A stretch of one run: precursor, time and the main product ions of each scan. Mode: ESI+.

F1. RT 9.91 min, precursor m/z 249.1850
- 95.0856 = 73
- 107.0855 = 75
- 109.1013 = 62
- 119.0857 = 47
- 121.1014 = 73
- 122.0726 = 85
- 133.1014 = 102
- 147.1170 = 112
- 161.1327 = 77
- 163.1484 = 140
- 165.1278 = 56
- 171.1171 = 63
- 173.1330 = 89
- 177.1637 = 61
- 189.1641 = 98
- 203.1797 = 145
- 207.1747 = 87
- 213.1642 = 339
- 221.1329 = 52
- 221.1903 = 79
- 231.1747 = 209
- 249.1848 = 999

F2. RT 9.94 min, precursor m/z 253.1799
- 81.0702 = 111
- 93.0699 = 97
- 95.0856 = 169
- 105.0700 = 112
- 109.1012 = 172
- 119.0858 = 127
- 121.1013 = 107
- 123.0807 = 99
- 133.1012 = 150
- 141.0547 = 445
- 147.1170 = 231
- 149.1329 = 239
- 151.1123 = 108
- 161.1325 = 109
- 175.1485 = 132
- 179.1070 = 175
- 189.1640 = 328
- 197.1175 = 999
- 207.1746 = 238
- 221.1548 = 118
- 235.1695 = 146
- 253.1797 = 244

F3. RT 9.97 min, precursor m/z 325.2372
- 95.0857 = 146
- 97.1014 = 80
- 107.0858 = 83
- 109.1014 = 272
- 121.1013 = 225
- 123.1169 = 95
- 135.1169 = 103
- 137.0962 = 391
- 151.1121 = 165
- 151.1483 = 426
- 155.1070 = 101
- 161.1327 = 81
- 177.1276 = 295
- 179.1431 = 122
- 195.1378 = 104
- 243.2111 = 75
- 261.2214 = 605
- 271.2057 = 150
- 279.2319 = 314
- 289.2161 = 999
- 307.2263 = 324
- 325.2362 = 317

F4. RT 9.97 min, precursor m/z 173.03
- 97.0077 = 27
- 99.0033 = 108
- 122.0193 = 648
- 132.0036 = 194
- 145.0353 = 27
- 149.9405 = 49
- 150.0143 = 999
- 173.0303 = 59

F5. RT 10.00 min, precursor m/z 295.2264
- 81.0703 = 171
- 85.0286 = 129
- 89.0598 = 166
- 95.0856 = 250
- 107.0857 = 195
- 109.0648 = 115
- 109.1013 = 364
- 121.1013 = 223
- 123.0808 = 156
- 123.1170 = 175
- 133.1010 = 145
- 135.1166 = 119
- 137.0598 = 131
- 137.0963 = 150
- 149.1327 = 182
- 151.1117 = 107
- 161.1324 = 116
- 191.1797 = 238
- 193.1215 = 126
- 259.1674 = 173
- 277.2161 = 250
- 295.2261 = 999

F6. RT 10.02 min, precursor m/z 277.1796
- 89.0598 = 33
- 147.0442 = 734
- 165.0549 = 999
- 203.1069 = 204
- 221.1176 = 482
- 259.1693 = 54
- 277.1791 = 35

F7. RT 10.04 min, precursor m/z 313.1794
- 81.0700 = 21
- 95.0858 = 40
- 107.0854 = 25
- 109.1013 = 37
- 121.1010 = 25
- 145.0650 = 39
- 171.1169 = 33
- 185.0964 = 999
- 197.0962 = 91
- 211.1121 = 124
- 249.1635 = 24
- 267.1745 = 120
- 268.2624 = 24
- 277.2161 = 33
- 295.1690 = 23
- 295.2269 = 51
- 313.1785 = 494

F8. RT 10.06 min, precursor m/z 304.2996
- 91.0543 = 430
- 212.2375 = 270
- 304.2997 = 999

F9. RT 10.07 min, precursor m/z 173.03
- 97.0077 = 27
- 99.0034 = 114
- 122.0194 = 641
- 132.0037 = 196
- 145.0355 = 31
- 149.9406 = 46
- 150.0144 = 999
- 173.0303 = 60

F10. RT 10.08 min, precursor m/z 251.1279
- 81.0701 = 43
- 93.0700 = 22
- 95.0856 = 52
- 107.0856 = 32
- 109.1014 = 40
- 119.0858 = 29
- 121.1013 = 35
- 123.0807 = 65
- 123.1169 = 23
- 133.1014 = 28
- 135.1167 = 29
- 145.1017 = 33
- 147.1171 = 66
- 149.0237 = 999
- 159.1172 = 44
- 173.1325 = 26
- 175.1119 = 37
- 177.0550 = 157
- 187.1488 = 31
- 191.1434 = 34
- 205.1592 = 27
- 233.1540 = 92

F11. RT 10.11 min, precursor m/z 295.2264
- 81.0702 = 42
- 83.0858 = 74
- 93.0701 = 42
- 95.0857 = 117
- 107.0857 = 147
- 109.1014 = 409
- 113.0599 = 44
- 119.0857 = 40
- 121.1013 = 117
- 123.1169 = 83
- 125.0963 = 42
- 133.1015 = 39
- 135.1170 = 77
- 137.0963 = 114
- 149.1328 = 999
- 171.1172 = 40
- 201.1640 = 128
- 219.1748 = 99
- 235.2058 = 41
- 259.2060 = 70
- 277.2163 = 106
- 295.2266 = 286

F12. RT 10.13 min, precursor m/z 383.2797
- 83.0856 = 198
- 95.0857 = 320
- 97.1014 = 162
- 107.0858 = 239
- 109.1013 = 999
- 111.1170 = 232
- 121.1011 = 220
- 123.1168 = 231
- 125.0963 = 145
- 135.1171 = 200
- 137.0964 = 531
- 149.1331 = 180
- 151.1123 = 155
- 151.1482 = 147
- 155.1069 = 270
- 179.1436 = 170
- 277.2528 = 235
- 319.2635 = 392
- 329.2478 = 378
- 337.2747 = 167
- 347.2590 = 505
- 365.2698 = 168

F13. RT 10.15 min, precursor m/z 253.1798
- 81.0701 = 79
- 85.0650 = 999
- 93.0700 = 123
- 95.0857 = 83
- 105.0701 = 88
- 107.0856 = 101
- 109.1013 = 52
- 119.0855 = 85
- 121.1012 = 105
- 125.0598 = 60
- 133.1014 = 148
- 135.1172 = 97
- 139.0758 = 35
- 147.1171 = 146
- 149.1328 = 231
- 151.1122 = 78
- 161.1326 = 40
- 175.1484 = 131
- 189.1640 = 311
- 207.1747 = 213
- 235.1697 = 59
- 253.1780 = 48

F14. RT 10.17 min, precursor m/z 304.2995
- 80.0498 = 17
- 91.0544 = 407
- 212.2376 = 254
- 304.2997 = 999

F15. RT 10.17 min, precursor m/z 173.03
- 97.0077 = 26
- 99.0034 = 111
- 122.0194 = 620
- 132.0037 = 188
- 145.0354 = 33
- 149.9407 = 46
- 150.0144 = 999
- 173.0304 = 64

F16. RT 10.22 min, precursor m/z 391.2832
- 93.0699 = 29
- 107.0857 = 34
- 109.1015 = 34
- 119.0858 = 23
- 121.1015 = 25
- 123.0424 = 61
- 123.0806 = 67
- 123.1169 = 26
- 125.0211 = 298
- 137.0594 = 26
- 149.0236 = 999
- 167.0339 = 81
- 179.0710 = 84
- 208.0728 = 103
- 249.1122 = 63
- 264.1363 = 73
- 277.1775 = 98
- 289.2510 = 82
- 291.1934 = 93
- 329.2811 = 32
- 333.2036 = 29
- 391.2848 = 798

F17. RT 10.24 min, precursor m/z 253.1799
- 79.0545 = 88
- 81.0701 = 390
- 83.0857 = 226
- 85.0650 = 999
- 93.0700 = 217
- 95.0856 = 572
- 97.1013 = 148
- 105.0701 = 127
- 107.0856 = 199
- 109.1013 = 417
- 119.0855 = 109
- 121.1013 = 212
- 123.1168 = 153
- 133.1013 = 256
- 135.1169 = 266
- 147.1170 = 278
- 149.1327 = 340
- 151.1120 = 98
- 175.1484 = 135
- 189.1640 = 435
- 207.1746 = 283
- 253.1801 = 90

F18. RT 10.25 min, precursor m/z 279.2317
- 81.0702 = 107
- 95.0857 = 240
- 107.0856 = 136
- 109.1013 = 445
- 111.0806 = 145
- 121.1012 = 267
- 123.1169 = 136
- 133.1014 = 100
- 135.1171 = 147
- 137.0963 = 715
- 139.1121 = 198
- 149.0234 = 167
- 149.1327 = 253
- 151.1120 = 145
- 173.1326 = 120
- 193.1585 = 110
- 203.1799 = 123
- 219.1751 = 227
- 243.2109 = 99
- 247.1696 = 243
- 261.2213 = 155
- 279.2315 = 999

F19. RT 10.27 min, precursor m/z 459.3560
- 81.0698 = 18
- 95.0857 = 21
- 109.1012 = 29
- 123.0805 = 31
- 125.0959 = 17
- 135.0810 = 16
- 139.0746 = 16
- 235.0943 = 20
- 253.3019 = 20
- 331.1863 = 20
- 401.2844 = 29
- 444.0477 = 17
- 459.3570 = 999

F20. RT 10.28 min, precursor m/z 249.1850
- 91.0542 = 15
- 99.0442 = 20
- 105.0700 = 50
- 119.0857 = 56
- 131.0857 = 155
- 133.1013 = 65
- 143.0856 = 18
- 145.1013 = 39
- 147.0805 = 19
- 147.1170 = 22
- 157.1015 = 115
- 159.1171 = 75
- 161.0963 = 26
- 171.1170 = 28
- 173.1327 = 91
- 175.1122 = 73
- 175.1483 = 251
- 199.1483 = 106
- 206.1304 = 77
- 207.1746 = 35
- 217.1591 = 157
- 249.1850 = 999

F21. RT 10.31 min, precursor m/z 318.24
- 82.0166 = 28
- 107.8929 = 31
- 113.0598 = 35
- 169.0979 = 37
- 196.0838 = 36
- 224.0576 = 30
- 277.2154 = 41
- 300.1597 = 235
- 300.1965 = 320
- 318.2412 = 999

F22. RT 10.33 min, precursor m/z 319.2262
- 93.0701 = 28
- 95.0856 = 23
- 107.0857 = 34
- 109.1011 = 29
- 121.0651 = 31
- 133.1011 = 25
- 135.0805 = 52
- 137.0596 = 22
- 147.1171 = 24
- 153.0912 = 32
- 159.1171 = 20
- 163.0758 = 27
- 165.0106 = 37
- 173.1327 = 21
- 181.0861 = 43
- 205.1012 = 20
- 229.1964 = 23
- 231.2107 = 23
- 255.2111 = 53
- 273.2215 = 105
- 301.2150 = 32
- 319.2245 = 999

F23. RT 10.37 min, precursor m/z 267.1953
- 81.0702 = 255
- 93.0700 = 741
- 95.0857 = 172
- 98.9842 = 110
- 107.0856 = 364
- 109.1013 = 128
- 119.0857 = 204
- 121.1014 = 146
- 133.1014 = 179
- 135.1170 = 400
- 137.1326 = 105
- 147.1170 = 173
- 149.1328 = 311
- 153.0912 = 999
- 175.1485 = 422
- 177.1277 = 283
- 189.1640 = 451
- 207.1746 = 246
- 209.1542 = 323
- 217.1592 = 187
- 235.1696 = 145
- 249.1851 = 183

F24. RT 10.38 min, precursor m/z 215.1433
- 95.0859 = 17
- 105.0701 = 15
- 131.0856 = 228
- 133.0235 = 15
- 143.0858 = 56
- 145.1014 = 586
- 147.0387 = 73
- 149.9412 = 50
- 150.9418 = 71
- 155.0857 = 40
- 156.0933 = 20
- 157.1016 = 227
- 159.0809 = 16
- 159.1177 = 43
- 171.1167 = 93
- 172.0893 = 52
- 173.0965 = 132
- 173.1329 = 25
- 182.1097 = 17
- 187.1485 = 228
- 197.1325 = 108
- 215.1431 = 999

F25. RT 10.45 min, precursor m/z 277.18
- 81.0701 = 20
- 95.0857 = 53
- 107.0857 = 20
- 109.1016 = 23
- 119.0864 = 22
- 121.1014 = 50
- 147.0445 = 70
- 147.1171 = 23
- 159.1174 = 25
- 161.0970 = 23
- 165.0548 = 71
- 179.1074 = 128
- 221.1182 = 50
- 235.1695 = 978
- 259.1689 = 40
- 259.2061 = 21
- 277.1801 = 999

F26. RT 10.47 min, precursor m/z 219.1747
- 81.0700 = 50
- 82.9451 = 62
- 91.0544 = 36
- 93.0700 = 60
- 95.0857 = 48
- 105.0700 = 68
- 107.0492 = 271
- 107.0855 = 39
- 119.0857 = 54
- 121.0649 = 999
- 121.1009 = 38
- 133.1014 = 49
- 135.0806 = 71
- 135.1170 = 40
- 145.1012 = 83
- 149.0962 = 39
- 159.1171 = 67
- 161.1325 = 54
- 163.1119 = 70
- 175.1484 = 75
- 201.1639 = 84
- 219.1750 = 611

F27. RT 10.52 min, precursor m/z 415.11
- 80.9481 = 154
- 121.1014 = 31
- 357.1477 = 999

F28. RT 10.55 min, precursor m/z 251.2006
- 81.0702 = 103
- 93.0701 = 76
- 95.0856 = 161
- 105.0700 = 215
- 107.0856 = 118
- 109.1016 = 103
- 119.0857 = 221
- 121.1014 = 106
- 131.0856 = 74
- 133.1012 = 270
- 135.1169 = 113
- 145.1015 = 196
- 147.1177 = 77
- 159.1171 = 381
- 161.1324 = 143
- 163.1120 = 242
- 175.1484 = 999
- 191.1798 = 84
- 193.1585 = 137
- 201.1640 = 633
- 219.1747 = 946
- 251.2019 = 125

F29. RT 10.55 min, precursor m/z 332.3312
- 91.0544 = 408
- 240.2690 = 256
- 332.3315 = 999

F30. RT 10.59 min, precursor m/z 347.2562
- 107.0857 = 11
- 109.1013 = 10
- 119.0854 = 13
- 121.1012 = 11
- 123.0802 = 25
- 135.1167 = 10
- 173.1333 = 8
- 177.1280 = 13
- 205.1563 = 9
- 289.2124 = 34
- 306.2035 = 394
- 329.2077 = 8
- 347.2556 = 999

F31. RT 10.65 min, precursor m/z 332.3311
- 91.0544 = 437
- 191.1437 = 16
- 240.2690 = 243
- 332.3314 = 999

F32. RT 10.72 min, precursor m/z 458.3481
- 80.9480 = 77
- 81.0700 = 36
- 83.0859 = 42
- 85.1015 = 261
- 89.0599 = 892
- 93.0703 = 98
- 95.0859 = 50
- 121.0649 = 853
- 123.0803 = 35
- 133.0860 = 712
- 137.0966 = 37
- 147.0809 = 93
- 149.1326 = 35
- 165.0914 = 574
- 177.1120 = 87
- 209.1175 = 200
- 227.1289 = 50
- 247.2061 = 197
- 291.2314 = 217
- 315.1802 = 999
- 441.3225 = 213
- 447.3457 = 96

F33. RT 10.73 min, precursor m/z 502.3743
- 85.1014 = 299
- 87.0443 = 77
- 89.0598 = 999
- 93.0700 = 122
- 95.0857 = 83
- 109.1015 = 88
- 121.0649 = 612
- 121.1017 = 142
- 123.0808 = 67
- 133.0861 = 765
- 135.0806 = 96
- 147.0810 = 107
- 149.0965 = 217
- 165.0910 = 394
- 177.1119 = 234
- 209.1188 = 125
- 247.2063 = 233
- 291.2325 = 385
- 301.9697 = 65
- 359.2072 = 684
- 447.3474 = 68
- 485.3479 = 354

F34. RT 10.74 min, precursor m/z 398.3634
- 81.0702 = 34
- 83.0857 = 50
- 95.0857 = 44
- 97.1015 = 39
- 109.1013 = 32
- 309.2785 = 999
- 357.1479 = 132
- 398.3635 = 361

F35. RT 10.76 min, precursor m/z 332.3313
- 80.9480 = 26
- 91.0544 = 389
- 240.2690 = 249
- 332.3317 = 999

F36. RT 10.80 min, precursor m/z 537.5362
- 248.9783 = 26
- 281.2953 = 274
- 282.2793 = 999
- 299.3054 = 194
- 537.5359 = 54

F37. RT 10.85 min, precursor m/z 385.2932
- 324.3264 = 999
- 385.2933 = 940

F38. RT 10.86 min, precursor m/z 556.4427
- 83.0859 = 26
- 85.1014 = 169
- 87.0442 = 43
- 89.0599 = 999
- 97.1013 = 43
- 107.0705 = 32
- 111.1171 = 31
- 113.1328 = 25
- 117.0910 = 70
- 131.0708 = 20
- 133.0861 = 654
- 169.1955 = 25
- 177.1125 = 202
- 213.2220 = 27
- 221.1385 = 35
- 257.2482 = 77
- 283.1760 = 32
- 301.2744 = 56
- 371.2279 = 57
- 447.3507 = 48
- 539.4161 = 107
- 556.4391 = 32

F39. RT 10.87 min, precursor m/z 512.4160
- 85.1014 = 185
- 87.0442 = 33
- 89.0599 = 999
- 97.1013 = 44
- 99.1171 = 25
- 107.0704 = 29
- 111.1170 = 32
- 117.0912 = 60
- 133.0861 = 542
- 177.1125 = 159
- 213.2220 = 23
- 221.1389 = 24
- 239.1497 = 21
- 257.2476 = 74
- 283.1764 = 24
- 301.2736 = 44
- 327.2016 = 80
- 447.3478 = 44
- 495.3900 = 126

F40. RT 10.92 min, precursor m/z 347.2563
- 111.1174 = 34
- 119.0857 = 34
- 121.1017 = 35
- 123.0806 = 49
- 249.2439 = 36
- 347.2570 = 999

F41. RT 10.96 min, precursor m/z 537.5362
- 281.2951 = 327
- 282.2793 = 999
- 299.3051 = 211
- 537.5366 = 57

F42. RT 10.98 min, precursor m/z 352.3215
- 79.0544 = 66
- 81.0701 = 879
- 83.0857 = 175
- 93.0701 = 86
- 95.0857 = 963
- 97.1013 = 155
- 107.0857 = 86
- 109.1013 = 586
- 119.0857 = 63
- 121.1013 = 151
- 123.1169 = 353
- 133.1013 = 80
- 135.1170 = 110
- 137.1326 = 200
- 141.1275 = 172
- 151.1484 = 79
- 161.1328 = 143
- 179.1433 = 62
- 195.1745 = 86
- 317.2840 = 167
- 335.2946 = 999
- 352.3216 = 230

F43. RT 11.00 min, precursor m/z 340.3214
- 81.0700 = 675
- 83.0857 = 708
- 95.0856 = 542
- 97.1013 = 999
- 109.1014 = 413
- 111.0805 = 139
- 111.1170 = 518
- 121.1010 = 185
- 123.1172 = 342
- 125.0962 = 143
- 125.1330 = 223
- 133.1014 = 206
- 135.1167 = 183
- 141.1275 = 347
- 149.1329 = 144
- 161.1329 = 161
- 175.1481 = 188
- 287.2730 = 242
- 295.2989 = 162
- 305.2841 = 392
- 323.2926 = 198
- 340.3231 = 397

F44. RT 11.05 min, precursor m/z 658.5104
- 83.0858 = 20
- 85.1014 = 127
- 87.0443 = 61
- 89.0599 = 999
- 97.1013 = 48
- 107.0705 = 33
- 111.1169 = 37
- 117.0913 = 72
- 133.0860 = 501
- 177.1124 = 165
- 271.2635 = 51
- 315.2900 = 21
- 447.3481 = 49
- 641.4814 = 41

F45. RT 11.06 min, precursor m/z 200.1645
- 79.0546 = 47
- 81.0702 = 994
- 83.0856 = 105
- 85.0651 = 639
- 90.9771 = 64
- 91.0540 = 46
- 95.0856 = 999
- 97.0651 = 58
- 99.0803 = 70
- 103.1392 = 49
- 105.0700 = 77
- 118.0401 = 197
- 119.0859 = 108
- 121.1013 = 114
- 123.1169 = 96
- 136.0508 = 191
- 137.1327 = 79
- 147.1171 = 623
- 159.0668 = 80
- 160.0750 = 59
- 165.1275 = 459
- 183.1383 = 261

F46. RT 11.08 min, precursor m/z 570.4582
- 83.0858 = 28
- 85.1013 = 156
- 87.0443 = 37
- 89.0598 = 999
- 97.1013 = 36
- 99.1169 = 26
- 107.0704 = 27
- 111.1172 = 36
- 117.0911 = 58
- 133.0861 = 559
- 177.1124 = 176
- 183.2109 = 23
- 221.1395 = 27
- 271.2627 = 71
- 283.1748 = 24
- 315.2895 = 45
- 371.2287 = 56
- 447.3475 = 51
- 553.4310 = 93
- 570.4612 = 23

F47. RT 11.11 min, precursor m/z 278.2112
- 151.0630 = 285
- 166.0865 = 745
- 278.2113 = 999

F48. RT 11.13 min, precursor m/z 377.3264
- 85.1015 = 146
- 89.0598 = 999
- 95.0857 = 31
- 97.1012 = 31
- 107.0701 = 85
- 121.1016 = 35
- 123.0808 = 121
- 133.0861 = 412
- 151.0969 = 100
- 177.1123 = 75
- 195.1228 = 275
- 297.2406 = 186
- 377.3209 = 126

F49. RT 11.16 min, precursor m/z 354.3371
- 81.0701 = 616
- 83.0858 = 747
- 85.1014 = 173
- 95.0857 = 659
- 97.1013 = 999
- 103.0754 = 292
- 107.0858 = 158
- 109.1013 = 365
- 111.1171 = 582
- 121.1016 = 165
- 123.1172 = 244
- 125.1326 = 165
- 133.1015 = 152
- 135.1169 = 206
- 141.1275 = 177
- 149.1328 = 184
- 155.1435 = 152
- 301.2885 = 192
- 309.3147 = 150
- 319.2994 = 409
- 337.3100 = 204
- 354.3371 = 383

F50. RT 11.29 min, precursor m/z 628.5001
- 83.0858 = 47
- 85.1013 = 201
- 87.0443 = 56
- 89.0599 = 999
- 97.1014 = 54
- 111.1170 = 33
- 117.0910 = 75
- 131.0703 = 30
- 133.0861 = 630
- 177.1124 = 199
- 221.1382 = 43
- 285.2783 = 86
- 329.3055 = 43
- 447.3475 = 52
- 611.4761 = 67
- 628.4960 = 34

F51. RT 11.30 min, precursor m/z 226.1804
- 79.0545 = 249
- 81.0701 = 898
- 83.0857 = 180
- 91.0543 = 151
- 93.0700 = 386
- 95.0856 = 839
- 97.0649 = 148
- 107.0856 = 577
- 109.1013 = 145
- 117.9798 = 109
- 121.1013 = 250
- 131.0857 = 502
- 145.1013 = 101
- 147.1170 = 190
- 149.1327 = 258
- 161.9698 = 130
- 163.1484 = 320
- 173.1327 = 999
- 180.1750 = 112
- 191.1432 = 237
- 209.1539 = 240
- 226.1805 = 339

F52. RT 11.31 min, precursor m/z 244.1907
- 79.0546 = 293
- 81.0702 = 999
- 83.0858 = 619
- 91.0543 = 217
- 93.0700 = 495
- 95.0857 = 725
- 97.0649 = 227
- 97.1013 = 409
- 107.0857 = 550
- 111.0807 = 313
- 121.1013 = 496
- 131.0859 = 358
- 133.1014 = 625
- 149.1325 = 278
- 163.1485 = 800
- 173.1324 = 472
- 180.1751 = 198
- 181.1592 = 407
- 191.1433 = 247
- 209.1537 = 842
- 226.1803 = 893
- 244.1915 = 209

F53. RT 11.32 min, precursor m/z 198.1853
- 81.0702 = 334
- 83.0857 = 604
- 86.0604 = 97
- 93.0699 = 62
- 95.0857 = 124
- 97.0653 = 72
- 97.1014 = 510
- 100.0758 = 245
- 107.0856 = 132
- 109.1012 = 137
- 111.0803 = 112
- 114.0914 = 69
- 121.1012 = 260
- 123.1164 = 94
- 135.1170 = 100
- 163.1483 = 999
- 181.1581 = 518
- 198.1854 = 785

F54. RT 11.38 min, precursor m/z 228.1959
- 81.0701 = 394
- 83.0858 = 332
- 93.0699 = 137
- 95.0857 = 999
- 97.1013 = 286
- 109.1014 = 634
- 111.0806 = 155
- 116.9520 = 91
- 118.9675 = 166
- 119.0858 = 217
- 119.9753 = 364
- 133.1014 = 228
- 134.9625 = 90
- 137.0962 = 96
- 147.1173 = 115
- 149.1331 = 116
- 151.1482 = 134
- 163.9652 = 488
- 175.1484 = 804
- 193.1592 = 352
- 211.1696 = 88
- 228.1965 = 184

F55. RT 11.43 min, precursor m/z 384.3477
- 81.0702 = 156
- 83.0858 = 240
- 85.1013 = 72
- 92.0526 = 67
- 93.0701 = 77
- 95.0856 = 178
- 97.0647 = 51
- 97.1013 = 276
- 100.0759 = 77
- 107.0858 = 51
- 109.1015 = 119
- 111.0806 = 62
- 111.1169 = 141
- 114.0913 = 87
- 121.1012 = 129
- 123.1168 = 68
- 135.1171 = 133
- 149.1328 = 115
- 163.1487 = 57
- 303.3048 = 220
- 321.3156 = 327
- 338.3419 = 999

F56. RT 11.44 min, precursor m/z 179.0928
- 95.0606 = 218
- 96.0556 = 47
- 120.0556 = 54
- 137.0824 = 999
- 138.0663 = 28
- 161.0821 = 20
- 179.0941 = 141

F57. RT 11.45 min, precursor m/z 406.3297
- 283.2632 = 999
- 360.3246 = 289
- 406.3297 = 370

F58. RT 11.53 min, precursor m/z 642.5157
- 85.1014 = 161
- 87.0443 = 50
- 89.0599 = 999
- 97.1014 = 70
- 111.1172 = 25
- 117.0913 = 78
- 133.0861 = 530
- 177.1124 = 164
- 299.2942 = 51
- 343.3221 = 24
- 447.3476 = 26
- 625.4946 = 59

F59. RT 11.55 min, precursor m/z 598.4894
- 83.0858 = 45
- 85.1014 = 177
- 87.0442 = 27
- 89.0599 = 999
- 97.1013 = 66
- 111.1171 = 23
- 117.0912 = 51
- 133.0861 = 575
- 177.1126 = 193
- 299.2935 = 57
- 343.3196 = 23
- 371.2284 = 69
- 581.4601 = 60

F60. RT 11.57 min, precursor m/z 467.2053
- 198.9650 = 409
- 224.9440 = 13
- 242.9549 = 179
- 311.0898 = 236
- 337.0697 = 10
- 355.0805 = 373
- 467.2057 = 999

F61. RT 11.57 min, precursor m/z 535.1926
- 198.9652 = 211
- 242.9550 = 88
- 311.0896 = 141
- 355.0803 = 236
- 467.2058 = 999

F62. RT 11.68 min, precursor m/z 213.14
- 95.0158 = 14
- 113.0167 = 18
- 129.0480 = 182
- 131.0274 = 47
- 145.0430 = 315
- 147.0220 = 26
- 179.1002 = 53
- 195.1314 = 217
- 197.1107 = 94
- 213.1421 = 999

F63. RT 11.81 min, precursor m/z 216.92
- 80.9481 = 999
- 90.9768 = 278
- 107.9669 = 31

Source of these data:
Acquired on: Q-Exactive
Extract: unfiltered
Run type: medium control
Material: culture dissolved organic matter
Study: Pseudonitzschia Metabolomes
Tags: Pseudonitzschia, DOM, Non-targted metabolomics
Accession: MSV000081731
